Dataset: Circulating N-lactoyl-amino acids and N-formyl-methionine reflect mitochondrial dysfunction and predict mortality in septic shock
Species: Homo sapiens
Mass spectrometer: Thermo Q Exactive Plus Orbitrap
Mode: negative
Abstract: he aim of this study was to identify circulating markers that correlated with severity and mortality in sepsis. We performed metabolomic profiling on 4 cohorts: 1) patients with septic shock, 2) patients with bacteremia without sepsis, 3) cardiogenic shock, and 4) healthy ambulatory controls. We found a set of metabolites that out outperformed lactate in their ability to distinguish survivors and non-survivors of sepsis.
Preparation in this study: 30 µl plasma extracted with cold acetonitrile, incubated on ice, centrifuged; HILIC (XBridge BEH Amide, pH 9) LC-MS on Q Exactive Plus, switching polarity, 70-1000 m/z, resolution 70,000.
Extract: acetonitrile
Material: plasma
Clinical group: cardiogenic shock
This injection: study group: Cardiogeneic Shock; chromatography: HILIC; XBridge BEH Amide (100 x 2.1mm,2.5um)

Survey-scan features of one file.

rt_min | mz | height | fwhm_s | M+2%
3.63 | 216.029 | 6.2e4 | 9 | -
3.63 | 99.926 | 6.2e4 | 18 | -
3.63 | 227.202 | 4.8e4 | 15 | -
3.65 | 106.059 | 8.3e5 | 7 | -
3.65 | 139.985 | 6.4e5 | 11 | -
3.65 | 524.250 | 6.1e5 | 5 | 103
3.65 | 87.973 | 4.4e5 | 19 | -
3.65 | 195.976 | 2.7e5 | 20 | -
3.65 | 215.033 | 2.6e5 | 18 | -
3.65 | 193.979 | 2.2e5 | 15 | -
3.65 | 267.035 | 1.9e5 | 13 | -
3.65 | 125.946 | 1.8e5 | 20 | -
3.65 | 167.035 | 1.7e5 | 12 | -
3.65 | 349.033 | 1.6e5 | 7 | -
3.65 | 123.949 | 1.5e5 | 20 | -
3.65 | 197.973 | 1.4e5 | 19 | -
3.65 | 217.030 | 1.0e5 | 18 | -
3.65 | 303.233 | 1.0e5 | 11 | -
3.65 | 839.001 | 9.2e4 | 5 | -
3.65 | 323.668 | 6.3e4 | 11 | -
3.65 | 104.027 | 6.2e4 | 6 | -
3.67 | 72.943 | 9.4e5 | 20 | -
3.67 | 70.946 | 9.2e5 | 20 | -
3.67 | 168.030 | 4.5e5 | 6 | -
3.67 | 286.115 | 4.1e5 | 7 | -
3.67 | 245.093 | 4.0e5 | 5 | -
3.67 | 293.068 | 3.7e5 | 6 | -
3.67 | 362.065 | 3.7e5 | 9 | -
3.67 | 611.380 | 3.7e5 | 11 | -
3.67 | 288.779 | 3.3e5 | 15 | -
3.67 | 281.249 | 3.3e5 | 15 | -
3.67 | 219.114 | 3.2e5 | 5 | -
3.67 | 279.233 | 2.9e5 | 13 | -
3.67 | 429.241 | 2.7e5 | 5 | -
3.67 | 119.045 | 2.6e5 | 12 | -
3.67 | 74.940 | 2.4e5 | 20 | -
3.67 | 261.007 | 1.8e5 | 6 | -
3.67 | 338.092 | 1.8e5 | 5 | -
3.67 | 258.992 | 1.4e5 | 6 | -
3.67 | 364.062 | 1.3e5 | 7 | -
3.67 | 138.056 | 1.2e5 | 11 | -
3.67 | 290.776 | 1.1e5 | 14 | -
3.67 | 836.008 | 9.8e4 | 8 | -
3.67 | 114.056 | 8.8e4 | 9 | -
3.67 | 253.218 | 8.5e4 | 13 | -
3.67 | 120.049 | 7.7e4 | 11 | -
3.69 | 112.986 | 9.7e5 | 9 | -
3.69 | 336.160 | 9.3e5 | 6 | -
3.69 | 116.035 | 8.8e5 | 11 | -
3.69 | 319.059 | 7.8e5 | 6 | -
3.69 | 297.062 | 6.0e5 | 8 | -
3.69 | 196.028 | 5.9e5 | 7 | -
3.69 | 142.051 | 5.8e5 | 12 | -
3.69 | 222.077 | 5.1e5 | 3 | -
3.69 | 112.999 | 5.0e5 | 9 | -
3.69 | 615.103 | 4.8e5 | 7 | -
3.69 | 384.130 | 4.3e5 | 7 | -
3.69 | 126.031 | 4.0e5 | 14 | -
3.69 | 107.050 | 3.8e5 | 6 | -
3.69 | 74.025 | 3.3e5 | 15 | -
3.69 | 105.019 | 2.9e5 | 11 | -
3.69 | 143.035 | 2.8e5 | 7 | -
3.69 | 321.056 | 2.7e5 | 3 | -
3.69 | 130.051 | 2.3e5 | 13 | -
3.69 | 173.082 | 2.2e5 | 11 | -
3.69 | 127.015 | 2.1e5 | 13 | -
3.69 | 310.093 | 2.0e5 | 7 | -
3.69 | 159.066 | 2.0e5 | 9 | -
3.69 | 167.066 | 1.9e5 | 9 | -
3.69 | 187.098 | 1.8e5 | 9 | -
3.69 | 108.030 | 1.8e5 | 9 | -
3.69 | 257.176 | 1.7e5 | 6 | -
3.69 | 178.054 | 1.6e5 | 6 | -
3.69 | 123.048 | 1.4e5 | 9 | -
3.69 | 112.015 | 1.4e5 | 17 | -
3.69 | 335.152 | 1.3e5 | 5 | -
3.69 | 88.041 | 1.1e5 | 17 | -
3.69 | 171.066 | 8.8e4 | 11 | -
3.69 | 156.067 | 8.5e4 | 26 | -
3.69 | 240.064 | 8.5e4 | 7 | -
3.69 | 121.033 | 7.9e4 | 6 | -
3.69 | 141.980 | 7.9e4 | 8 | -
3.69 | 157.051 | 7.8e4 | 12 | -
3.69 | 115.006 | 7.6e4 | 6 | -
3.69 | 157.062 | 7.2e4 | 8 | -
3.69 | 141.031 | 5.7e4 | 11 | -
3.71 | 94.981 | 1.0e6 | 5 | -
3.71 | 158.082 | 8.6e5 | 6 | -
3.71 | 249.044 | 8.6e5 | 5 | -
3.71 | 172.062 | 8.4e5 | 5 | -
3.71 | 79.957 | 8.0e5 | 5 | -
3.71 | 237.025 | 6.4e5 | 4 | -
3.71 | 161.082 | 6.2e5 | 4 | -
3.71 | 145.014 | 6.0e5 | 7 | -
3.71 | 88.004 | 5.2e5 | 13 | -
3.71 | 103.043 | 5.0e5 | 7 | -
3.71 | 103.044 | 5.0e5 | 5 | -
3.71 | 452.193 | 4.7e5 | 11 | -
3.71 | 144.067 | 4.6e5 | 6 | -
3.71 | 105.044 | 4.6e5 | 8 | -
